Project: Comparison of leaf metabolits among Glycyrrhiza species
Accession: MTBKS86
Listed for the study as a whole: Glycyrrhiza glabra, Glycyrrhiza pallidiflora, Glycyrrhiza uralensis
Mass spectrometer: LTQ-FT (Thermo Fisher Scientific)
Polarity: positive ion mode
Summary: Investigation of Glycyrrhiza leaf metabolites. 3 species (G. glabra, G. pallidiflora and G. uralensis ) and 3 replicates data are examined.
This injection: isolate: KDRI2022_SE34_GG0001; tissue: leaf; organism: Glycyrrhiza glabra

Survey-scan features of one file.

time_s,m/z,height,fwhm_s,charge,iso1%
1023,235.181,7.3e4,31,-,-
1027,377.042,3.0e4,39,-,-
1028,380.032,4.1e4,28,-,-
1028,308.001,4.1e4,85,1,15
1044,308.001,3.3e4,10,-,-
1046,380.032,4.3e4,14,1,18
1047,376.029,3.4e4,610,-,-
1056,380.032,3.9e4,8,-,-
1059,235.181,6.6e4,6,-,-
1064,235.181,7.8e4,59,-,-
1064,377.042,2.7e4,15,-,-
1070,235.181,6.3e4,7,1,14
1070,380.032,4.1e4,9,1,17
1075,395.059,4.2e4,10,1,17
1077,308.001,4.0e4,16,-,-
1080,235.177,3.9e4,18,-,-
1080,310.150,3.0e4,10,-,-
1082,380.032,4.6e4,19,1,17
1082,315.105,3.8e4,13,1,13
1082,377.042,3.0e4,11,-,-
1083,617.127,9.1e4,13,1,28
1083,595.121,4.8e4,13,1,44
1085,235.181,7.5e4,28,-,-
1092,309.998,3.5e4,48,-,-
1093,436.175,4.1e4,19,1,28
1093,376.029,3.5e4,133,-,-
1093,585.171,3.1e4,10,-,-
1095,273.095,1.1e5,15,-,-
1095,523.200,6.6e4,10,1,24
1095,273.089,3.1e4,9,-,-
1095,501.218,2.9e4,9,-,-
1097,273.092,2.8e4,10,-,-
1109,308.001,3.5e4,7,-,-
1112,309.998,3.4e4,28,1,13
1114,235.181,6.3e4,7,-,-
1114,436.175,2.7e4,9,-,-
1116,377.042,2.6e4,22,-,-
1121,436.175,3.4e4,11,1,21
1132,373.077,3.1e4,23,1,23
1135,235.181,8.7e4,40,1,13
